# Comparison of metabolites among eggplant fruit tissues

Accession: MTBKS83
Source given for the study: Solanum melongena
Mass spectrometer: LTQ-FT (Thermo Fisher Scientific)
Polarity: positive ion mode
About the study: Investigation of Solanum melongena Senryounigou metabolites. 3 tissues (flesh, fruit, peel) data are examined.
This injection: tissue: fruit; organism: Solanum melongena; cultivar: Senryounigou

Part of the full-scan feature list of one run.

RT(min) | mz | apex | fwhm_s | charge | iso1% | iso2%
32.20 | 357.268 | 1.2e3 | 51 | - | - | -
32.20 | 1118.596 | 1.2e3 | 111 | - | - | -
32.20 | 610.233 | 9.3e2 | 50 | - | - | -
32.20 | 522.337 | 7.8e2 | 33 | - | - | -
32.20 | 377.022 | 7.4e2 | 22 | - | - | -
32.20 | 357.272 | 6.7e2 | 33 | - | - | -
32.20 | 1102.826 | 6.4e2 | 35 | - | - | -
32.20 | 485.252 | 5.8e2 | 21 | - | - | -
32.25 | 1104.710 | 1.3e3 | 155 | - | - | -
32.25 | 1140.747 | 8.5e2 | 75 | - | - | -
32.29 | 522.355 | 3.5e3 | 46 | - | - | -
32.29 | 609.266 | 1.9e3 | 126 | 1 | 43 | -
32.29 | 522.361 | 1.6e3 | 38 | - | - | -
32.29 | 236.179 | 6.3e2 | 33 | - | - | -
32.34 | 680.296 | 8.6e2 | 42 | - | - | -
32.34 | 609.320 | 7.0e2 | 33 | - | - | -
32.39 | 1147.758 | 1.0e3 | 14 | - | - | -
32.39 | 198.185 | 7.9e2 | 14 | - | - | -
32.39 | 540.591 | 7.1e2 | 27 | 3 | 123 | -
32.39 | 379.019 | 6.5e2 | 19 | - | - | -
32.39 | 1124.511 | 6.2e2 | 41 | - | - | -
32.43 | 1123.706 | 2.9e3 | 164 | - | - | -
32.43 | 1124.738 | 1.3e3 | 27 | - | - | -
32.43 | 1140.573 | 6.9e2 | 25 | - | - | -
32.43 | 379.048 | 5.2e2 | 30 | - | - | -
32.48 | 1118.856 | 9.8e2 | 30 | - | - | -
32.48 | 779.542 | 8.1e2 | 33 | - | - | -
32.48 | 469.339 | 7.2e2 | 54 | - | - | -
32.48 | 811.464 | 6.7e2 | 19 | - | - | -
32.48 | 1124.556 | 6.5e2 | 25 | - | - | -
32.52 | 524.372 | 1.3e3 | 58 | - | - | -
32.52 | 308.001 | 8.6e2 | 30 | - | - | -
32.52 | 1103.754 | 8.3e2 | 46 | - | - | -
32.57 | 1119.695 | 2.5e3 | 22 | - | - | -
32.57 | 1119.780 | 2.2e3 | 38 | - | - | -
32.57 | 610.259 | 1.4e3 | 100 | - | - | -
32.57 | 1133.790 | 8.7e2 | 19 | - | - | -
32.57 | 198.185 | 8.4e2 | 19 | - | - | -
32.61 | 378.046 | 1.5e3 | 102 | - | - | -
32.61 | 1123.814 | 7.9e2 | 28 | - | - | -
32.61 | 266.227 | 6.3e2 | 49 | - | - | -
32.61 | 625.303 | 5.8e2 | 22 | - | - | -
32.66 | 1101.824 | 1.0e3 | 76 | - | - | -
32.66 | 382.029 | 9.5e2 | 49 | - | - | -
32.66 | 1123.553 | 6.8e2 | 11 | - | - | -
32.70 | 810.395 | 1.7e3 | 39 | 2 | 79 | -
32.70 | 541.282 | 1.7e3 | 33 | - | - | -
32.70 | 710.485 | 1.3e3 | 19 | - | - | -
32.70 | 714.603 | 1.2e3 | 38 | - | - | -
32.70 | 391.287 | 8.7e2 | 30 | - | - | -
32.75 | 1125.715 | 8.7e2 | 22 | - | - | -
32.75 | 117.589 | 7.1e2 | 68 | - | - | -
32.79 | 665.287 | 2.1e3 | 35 | 1 | 54 | -
32.79 | 665.335 | 2.0e3 | 25 | - | - | -
32.79 | 665.349 | 1.7e3 | 27 | - | - | -
32.79 | 679.333 | 1.3e3 | 44 | - | - | -
32.85 | 1147.759 | 1.3e3 | 60 | - | - | -
32.85 | 1139.569 | 1.0e3 | 80 | - | - | -
32.85 | 571.473 | 9.4e2 | 22 | - | - | -
32.85 | 1124.764 | 5.4e2 | 11 | - | - | -
32.89 | 707.464 | 1.2e3 | 41 | - | - | -
32.89 | 850.544 | 1.1e3 | 17 | - | - | -
32.94 | 228.196 | 1.8e3 | 19 | - | - | -
32.94 | 380.023 | 1.2e3 | 57 | - | - | -
32.94 | 198.185 | 9.3e2 | 49 | - | - | -
32.94 | 1120.789 | 7.6e2 | 19 | - | - | -
32.94 | 540.924 | 6.3e2 | 27 | - | - | -
32.98 | 551.352 | 2.4e3 | 19 | - | - | -
32.98 | 611.288 | 1.3e3 | 98 | - | - | -
32.98 | 1124.598 | 1.1e3 | 39 | - | - | -
32.98 | 1133.794 | 8.8e2 | 30 | - | - | -
32.98 | 380.048 | 6.0e2 | 25 | - | - | -
33.03 | 541.282 | 2.4e3 | 36 | - | - | -
33.03 | 559.342 | 1.1e3 | 100 | - | - | -
33.03 | 1123.774 | 1.0e3 | 128 | - | - | -
33.03 | 377.022 | 8.2e2 | 46 | - | - | -
33.03 | 188.018 | 6.0e2 | 48 | - | - | -
33.07 | 378.016 | 2.2e3 | 46 | - | - | -
33.07 | 714.454 | 8.9e2 | 76 | - | - | -
33.12 | 716.579 | 8.5e2 | 49 | - | - | -
33.12 | 357.779 | 5.0e2 | 19 | - | - | -
33.21 | 1123.733 | 1.3e3 | 51 | - | - | -
33.21 | 1119.639 | 1.2e3 | 68 | - | - | -
33.25 | 625.291 | 1.0e3 | 25 | - | - | -
33.30 | 378.016 | 2.4e3 | 16 | - | - | -
33.30 | 711.496 | 1.2e3 | 32 | - | - | -
33.30 | 686.484 | 1.1e3 | 14 | - | - | -
33.30 | 1121.733 | 1.1e3 | 68 | - | - | -
33.30 | 1123.552 | 1.0e3 | 56 | - | - | -
33.30 | 609.322 | 9.6e2 | 22 | - | - | -
33.30 | 760.515 | 8.6e2 | 57 | - | - | -
33.34 | 540.958 | 6.9e2 | 24 | - | - | -
33.34 | 376.014 | 5.6e2 | 16 | - | - | -
33.39 | 376.019 | 2.2e3 | 90 | - | - | -
33.39 | 1124.517 | 6.7e2 | 22 | - | - | -
33.43 | 236.184 | 2.6e3 | 43 | - | - | -
33.43 | 717.562 | 1.2e3 | 32 | - | - | -
33.43 | 357.769 | 1.0e3 | 72 | - | - | -
33.43 | 559.843 | 8.1e2 | 38 | - | - | -
33.43 | 235.189 | 7.0e2 | 21 | - | - | -
